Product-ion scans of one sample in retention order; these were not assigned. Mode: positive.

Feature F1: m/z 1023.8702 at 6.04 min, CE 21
283.7315 <759>  329.9030 <828>  358.0952 <903>  591.0842 <869>  806.8693 <935>  887.4841 <999>

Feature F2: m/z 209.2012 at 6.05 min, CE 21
149.0233 <227>  167.0338 <34>  209.2011 <999>

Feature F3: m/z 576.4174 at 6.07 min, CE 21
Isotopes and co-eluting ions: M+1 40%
88.1120 <999>  89.1154 <191>  102.1279 <41>  202.0898 <54>

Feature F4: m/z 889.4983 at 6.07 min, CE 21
112.0696 <59>  150.9968 <58>  369.7664 <67>  385.2737 <118>  442.6800 <68>  505.2326 <541>  545.7897 <83>  598.0894 <62>  829.6295 <67>  889.4957 <999>

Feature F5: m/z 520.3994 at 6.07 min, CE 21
89.0597 <162>  102.1279 <723>  203.0854 <999>  369.2191 <190>

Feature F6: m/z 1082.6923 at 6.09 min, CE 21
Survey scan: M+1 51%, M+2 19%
219.1740 <170>  563.2275 <723>  564.2308 <723>  619.2896 <450>  620.2924 <465>  675.3528 <462>  676.3554 <705>  729.2874 <322>  730.2913 <388>  731.4159 <508>  732.4178 <999>  787.4767 <170>  788.4814 <447>  844.5427 <150>

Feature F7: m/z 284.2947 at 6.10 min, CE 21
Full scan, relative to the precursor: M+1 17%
284.0556 <6>  284.2945 <999>

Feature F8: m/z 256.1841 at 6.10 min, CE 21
194.0093 <65>  256.1842 <999>

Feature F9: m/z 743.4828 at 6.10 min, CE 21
91.0507 <75>  120.9659 <103>  184.0727 <103>  261.1763 <75>  311.2578 <98>  405.2014 <146>  431.2168 <197>  433.2335 <233>  459.2488 <240>  520.4390 <87>  538.8896 <82>  613.1566 <105>  743.4820 <999>

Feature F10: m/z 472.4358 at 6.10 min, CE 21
80.9479 <306>  91.0779 <213>  102.1275 <999>  157.8007 <227>  414.2680 <246>

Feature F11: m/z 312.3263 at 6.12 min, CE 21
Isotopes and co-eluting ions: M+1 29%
54.0629 <8>  54.9914 <8>  179.1543 <8>  238.2953 <9>  312.3260 <999>

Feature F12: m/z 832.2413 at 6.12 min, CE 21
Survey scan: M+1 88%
184.0735 <121>  221.0848 <85>  239.0945 <69>  281.0515 <93>  285.0093 <61>  299.0622 <152>  355.0702 <538>  359.0296 <74>  413.2670 <159>  414.2675 <59>  441.2964 <214>  442.2987 <72>  636.4332 <62>  832.2393 <999>

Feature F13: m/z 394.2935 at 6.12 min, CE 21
60.9009 <141>  71.0856 <205>  79.9259 <172>  107.8721 <160>  129.0043 <164>  149.0236 <338>  150.0266 <598>  151.0283 <314>  168.9596 <146>  210.0122 <147>  272.0569 <135>  282.8445 <137>  394.2984 <999>

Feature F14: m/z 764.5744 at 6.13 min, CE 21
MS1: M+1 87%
102.1277 <999>  184.0735 <163>  339.2896 <64>  429.1948 <41>  575.3057 <41>  764.5795 <346>

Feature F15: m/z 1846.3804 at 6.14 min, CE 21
162.7929 <757>  185.7227 <801>  252.1988 <694>  276.6006 <705>  450.7314 <719>  611.4326 <999>  625.1320 <775>  975.9966 <889>  987.3586 <809>  1652.9288 <896>

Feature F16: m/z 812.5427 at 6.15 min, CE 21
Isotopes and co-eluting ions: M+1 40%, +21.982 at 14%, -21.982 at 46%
106.1304 <107>  184.0733 <668>  207.9979 <785>  313.1535 <94>  313.2743 <401>  386.0754 <99>  460.7823 <115>  566.3323 <114>  605.5499 <279>  627.5346 <214>  812.5331 <999>

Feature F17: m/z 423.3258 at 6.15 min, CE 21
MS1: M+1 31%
54.9546 <14>  59.9969 <14>  140.9227 <14>  197.8483 <16>  423.3257 <999>

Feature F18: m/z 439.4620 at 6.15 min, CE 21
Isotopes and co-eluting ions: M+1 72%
113.9578 <585>  215.8223 <827>  279.7512 <619>  323.1106 <687>  366.3749 <999>  382.9171 <764>  436.9701 <736>

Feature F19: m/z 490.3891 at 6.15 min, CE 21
100.1120 <469>  102.1274 <40>  152.0822 <41>  321.1249 <79>  322.1272 <101>  369.7353 <42>  377.1877 <419>  378.1611 <68>  378.1908 <999>  433.2494 <161>  434.2529 <809>  490.3940 <72>

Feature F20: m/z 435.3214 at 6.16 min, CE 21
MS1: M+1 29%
52.9369 <480>  87.0414 <410>  133.1222 <405>  182.1451 <440>  248.0192 <422>  435.3228 <999>

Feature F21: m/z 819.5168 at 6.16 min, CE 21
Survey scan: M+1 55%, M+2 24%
157.1659 <553>  184.0738 <811>  274.0822 <557>  337.2745 <573>  429.2402 <999>  507.2395 <723>

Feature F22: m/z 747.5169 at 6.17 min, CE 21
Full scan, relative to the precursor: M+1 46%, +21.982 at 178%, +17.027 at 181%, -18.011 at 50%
82.0205 <101>  142.1031 <102>  180.0662 <105>  184.0733 <932>  251.2446 <100>  287.6956 <114>  311.2580 <893>  313.2751 <174>  339.2892 <999>  368.0666 <105>  413.2654 <190>  446.0413 <106>  667.2022 <115>

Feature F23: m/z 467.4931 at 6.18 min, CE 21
60.9077 <484>  74.0964 <795>  102.1274 <999>  122.9106 <556>  193.8691 <591>  205.8658 <523>  300.0529 <513>  338.8965 <517>  366.3743 <882>

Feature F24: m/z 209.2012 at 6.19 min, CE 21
149.0231 <107>  167.0336 <20>  202.0665 <6>  209.2010 <999>

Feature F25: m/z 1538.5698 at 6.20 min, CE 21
196.8624 <494>  202.0664 <999>  220.3942 <451>  374.2924 <539>  510.2075 <493>  660.4131 <516>  660.4841 <505>  1249.7244 <594>  1280.2350 <684>

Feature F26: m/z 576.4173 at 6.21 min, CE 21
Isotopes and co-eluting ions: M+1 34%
88.1120 <999>  102.1279 <43>  576.4165 <279>

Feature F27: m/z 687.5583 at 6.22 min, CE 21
73.0470 <76>  102.1277 <999>  125.9439 <61>  149.1622 <65>  184.0741 <97>  203.0858 <325>  245.2779 <59>  357.0723 <75>  384.2231 <75>  422.9624 <68>  447.8500 <68>  617.9886 <66>  687.5587 <392>

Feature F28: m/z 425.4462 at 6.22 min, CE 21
73.0630 <145>  88.1122 <204>  111.0161 <173>  116.9222 <181>  119.8896 <150>  144.1074 <211>  158.9641 <999>  181.7818 <155>  365.0500 <163>  369.2787 <178>

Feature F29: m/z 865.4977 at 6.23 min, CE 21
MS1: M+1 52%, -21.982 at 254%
176.9927 <6>  463.2190 <14>  481.2302 <17>  509.2022 <28>  527.2128 <21>  865.4960 <999>

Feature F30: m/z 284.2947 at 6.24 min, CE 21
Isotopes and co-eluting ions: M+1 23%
284.0560 <6>  284.2945 <999>

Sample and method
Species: Homo sapiens; human cytomegalovirus
MS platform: Thermo Orbitrap Exploris 240
Material: cultured primary fibroblast cells
Time: 72 hours post infection
Strain: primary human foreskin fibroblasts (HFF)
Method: positive mode, reversed phase C18
Treatment: HCMV infection with vehicle (water)
Sample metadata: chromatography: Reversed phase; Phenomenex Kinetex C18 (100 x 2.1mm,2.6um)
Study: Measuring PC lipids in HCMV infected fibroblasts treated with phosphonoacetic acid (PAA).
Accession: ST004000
